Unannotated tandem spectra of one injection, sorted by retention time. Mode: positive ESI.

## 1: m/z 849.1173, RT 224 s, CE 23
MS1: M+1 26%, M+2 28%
Peak m/z|INTENSITY
117.091|34
791.158|999
792.165|48

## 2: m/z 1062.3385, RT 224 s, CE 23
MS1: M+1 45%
Peak m/z|INTENSITY
120.836|200
165.886|174
170.079|192
170.962|207
198.916|195
202.089|364
343.339|182
561.942|179
735.704|207
736.806|218
791.159|999
792.168|300
984.192|283

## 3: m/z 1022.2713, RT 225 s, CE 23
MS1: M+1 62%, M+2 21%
Peak m/z|INTENSITY
193.050|99
385.092|87
429.118|93
1005.245|999
1006.246|61

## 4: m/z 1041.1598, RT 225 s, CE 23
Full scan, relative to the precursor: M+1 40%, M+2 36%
Peak m/z|INTENSITY
791.155|112
792.163|35
983.200|999
984.207|75

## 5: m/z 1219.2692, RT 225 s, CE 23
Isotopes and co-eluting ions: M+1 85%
Peak m/z|INTENSITY
148.063|15
152.888|17
163.014|15
599.117|28
767.348|16
791.157|119
792.160|47
960.201|17
983.197|47
984.205|39
1219.268|999

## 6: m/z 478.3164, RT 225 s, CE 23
Peak m/z|INTENSITY
51.481|884
60.590|916
75.332|961
86.396|993
86.516|943
95.717|946
117.343|921
145.699|999
203.850|959
354.448|924

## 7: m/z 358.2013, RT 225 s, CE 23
Peak m/z|INTENSITY
55.940|999

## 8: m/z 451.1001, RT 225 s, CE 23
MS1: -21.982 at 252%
Peak m/z|INTENSITY
61.002|70
112.876|70
139.055|76
142.138|72
451.100|999

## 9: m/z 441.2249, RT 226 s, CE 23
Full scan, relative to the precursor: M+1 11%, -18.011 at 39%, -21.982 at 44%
Peak m/z|INTENSITY
78.922|46
224.191|40
317.034|40
434.808|42
441.224|999

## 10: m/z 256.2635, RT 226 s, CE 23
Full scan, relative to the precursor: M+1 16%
Peak m/z|INTENSITY
256.263|999

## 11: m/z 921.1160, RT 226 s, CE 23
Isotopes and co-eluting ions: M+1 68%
Peak m/z|INTENSITY
99.925|40
163.965|47
202.066|95
267.312|48
408.808|48
408.891|48
420.485|42
474.419|49
620.231|49
791.158|999

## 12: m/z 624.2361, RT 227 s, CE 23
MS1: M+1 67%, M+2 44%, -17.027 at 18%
Peak m/z|INTENSITY
73.040|887
91.005|782
126.958|771
127.828|829
221.085|999
239.095|862
267.806|735
295.104|961
437.799|848

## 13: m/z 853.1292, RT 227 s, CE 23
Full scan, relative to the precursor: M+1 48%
Peak m/z|INTENSITY
104.030|27
128.157|28
156.196|27
181.178|30
290.313|29
369.992|29
470.964|29
499.274|30
739.914|32
781.104|66
793.162|51
825.133|145
853.129|999

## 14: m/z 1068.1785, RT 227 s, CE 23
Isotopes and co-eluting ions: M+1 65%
Peak m/z|INTENSITY
525.190|31
791.158|163
792.163|114
802.384|37
983.201|999
984.205|84

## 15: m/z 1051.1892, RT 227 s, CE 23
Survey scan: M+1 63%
Peak m/z|INTENSITY
129.883|51
196.832|43
202.066|83
291.809|47
567.886|51
599.115|70
791.159|392
983.078|93
983.200|999
984.202|101

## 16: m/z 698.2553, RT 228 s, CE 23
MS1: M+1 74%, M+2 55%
Peak m/z|INTENSITY
116.969|543
121.996|581
167.037|613
221.085|634
239.095|772
289.740|505
295.103|989
369.122|999
534.265|570
553.378|691
574.282|494
693.171|580

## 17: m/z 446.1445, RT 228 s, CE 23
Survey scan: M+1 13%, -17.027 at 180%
Peak m/z|INTENSITY
103.931|161
203.085|999
269.227|184
360.029|153

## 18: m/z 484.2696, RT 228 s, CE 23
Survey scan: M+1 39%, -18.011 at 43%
Peak m/z|INTENSITY
54.940|617
114.121|613
150.902|728
164.198|639
166.818|637
167.133|650
193.818|864
219.985|756
484.275|999

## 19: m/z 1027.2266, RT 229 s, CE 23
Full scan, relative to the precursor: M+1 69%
Peak m/z|INTENSITY
152.985|16
200.253|15
202.066|29
206.104|18
220.072|16
220.138|15
226.855|15
230.754|15
261.010|16
294.287|17
593.955|17
599.110|20
606.122|17
744.029|16
791.158|62
792.163|29
983.205|35
984.203|26
1027.227|999

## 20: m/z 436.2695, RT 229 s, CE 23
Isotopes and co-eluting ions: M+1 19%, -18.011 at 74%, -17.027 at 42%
Peak m/z|INTENSITY
50.020|977
80.875|909
125.868|999
128.988|886
175.870|899
177.786|839
319.333|972
381.885|947

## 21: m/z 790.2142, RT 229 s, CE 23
Peak m/z|INTENSITY
193.049|237
316.729|156
433.120|151
443.053|154
773.185|999

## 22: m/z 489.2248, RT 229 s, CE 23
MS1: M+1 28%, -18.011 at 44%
Peak m/z|INTENSITY
297.703|87
469.183|84
476.460|74
489.225|999

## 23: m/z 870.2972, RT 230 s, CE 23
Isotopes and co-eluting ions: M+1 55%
Peak m/z|INTENSITY
102.128|999
149.069|58
153.969|54
202.066|106
202.089|122
207.066|51
275.127|56

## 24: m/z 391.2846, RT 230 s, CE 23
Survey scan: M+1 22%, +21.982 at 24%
Peak m/z|INTENSITY
185.002|930
224.211|999
276.857|904
290.107|923

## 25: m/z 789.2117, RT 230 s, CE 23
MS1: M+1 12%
Peak m/z|INTENSITY
193.049|154
194.053|102
771.185|117
772.185|999

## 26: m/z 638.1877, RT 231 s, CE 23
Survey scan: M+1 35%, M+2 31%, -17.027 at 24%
Peak m/z|INTENSITY
96.948|999
97.027|835
151.815|820
209.979|915
234.170|783
236.764|893
282.001|869
564.599|933

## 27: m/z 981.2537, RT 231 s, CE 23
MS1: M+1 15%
Peak m/z|INTENSITY
193.050|99
194.053|59
202.089|45
385.093|102
386.096|93
387.099|65
791.158|93
792.167|31
963.224|193
964.228|999

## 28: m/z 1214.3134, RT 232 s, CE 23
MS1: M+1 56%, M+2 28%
Peak m/z|INTENSITY
193.050|127
237.076|34
385.092|94
429.117|66
577.133|63
621.161|130
791.158|81
792.161|49
983.202|36
1153.263|45
1197.287|999
1198.289|90

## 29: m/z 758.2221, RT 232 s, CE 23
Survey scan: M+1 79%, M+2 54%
Peak m/z|INTENSITY
149.045|147
164.038|48
167.056|82
182.071|59
207.071|55
221.084|251
225.044|76
239.095|192
270.339|47
281.050|436
295.104|74
299.062|999
341.018|132
355.070|503
359.029|375
415.036|532
429.088|651
503.107|715
525.963|51
758.221|68

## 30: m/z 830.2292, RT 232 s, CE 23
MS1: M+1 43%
Peak m/z|INTENSITY
138.873|41
191.801|34
193.050|77
210.236|35
213.097|31
237.076|47
247.075|34
277.033|34
286.962|34
310.326|38
357.321|33
430.888|35
524.939|36
552.333|40
678.935|36
683.082|42
813.202|999

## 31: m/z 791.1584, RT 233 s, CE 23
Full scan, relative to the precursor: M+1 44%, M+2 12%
Peak m/z|INTENSITY
791.157|999

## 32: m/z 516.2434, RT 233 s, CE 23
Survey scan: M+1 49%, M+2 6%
Peak m/z|INTENSITY
73.932|9
107.905|9
111.029|9
154.892|11
258.773|10
308.967|10
457.232|46
494.025|10
516.243|999

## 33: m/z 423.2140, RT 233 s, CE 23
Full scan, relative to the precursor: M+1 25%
Peak m/z|INTENSITY
70.904|64
79.060|75
88.978|76
96.067|58
96.986|61
192.895|70
333.136|64
401.334|68
415.822|69
423.214|999

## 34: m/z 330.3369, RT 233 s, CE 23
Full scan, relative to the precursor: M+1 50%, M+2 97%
Peak m/z|INTENSITY
56.785|51
60.877|51
70.142|51
81.692|48
96.508|45
209.495|55
225.534|52
261.338|47
330.337|999

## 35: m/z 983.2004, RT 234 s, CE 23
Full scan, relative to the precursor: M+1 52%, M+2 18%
Peak m/z|INTENSITY
983.200|999

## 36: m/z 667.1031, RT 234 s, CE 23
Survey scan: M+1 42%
Peak m/z|INTENSITY
90.977|427
117.155|391
177.800|453
229.878|439
240.777|447
366.180|437
599.116|999
646.902|472

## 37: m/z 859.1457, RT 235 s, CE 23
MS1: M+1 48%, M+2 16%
Peak m/z|INTENSITY
102.035|78
117.971|76
135.115|88
151.003|81
159.920|76
223.916|86
369.898|94
370.084|81
641.864|79
791.158|999

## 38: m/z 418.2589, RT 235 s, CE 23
Peak m/z|INTENSITY
67.961|769
118.032|883
166.022|890
196.217|785
251.138|999
287.959|887

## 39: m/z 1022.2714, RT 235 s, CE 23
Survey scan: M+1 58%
Peak m/z|INTENSITY
193.050|89
385.091|99
429.117|78
791.159|57
792.162|30
983.200|32
1005.244|999
1006.249|55

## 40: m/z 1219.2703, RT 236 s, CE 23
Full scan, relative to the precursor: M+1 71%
Peak m/z|INTENSITY
144.885|17
262.806|20
270.788|19
492.663|19
634.317|17
791.159|128
792.160|62
793.159|22
983.201|40
1135.647|20
1138.329|22
1150.288|23
1219.269|999

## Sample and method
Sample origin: Homo sapiens
Acquired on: Thermo Orbitrap Exploris 240
Study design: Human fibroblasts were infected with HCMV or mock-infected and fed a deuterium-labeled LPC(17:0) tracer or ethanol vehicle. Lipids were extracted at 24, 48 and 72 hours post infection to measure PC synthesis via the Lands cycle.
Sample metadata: time: 48 hours post infection; strain: HFF-hTERT fibroblasts; treatment: mock infection; material: cultured fibroblast cells; chromatography: Reversed phase; Phenomenex Kinetex C18 (100 x 2.1mm,2.6um)
Title: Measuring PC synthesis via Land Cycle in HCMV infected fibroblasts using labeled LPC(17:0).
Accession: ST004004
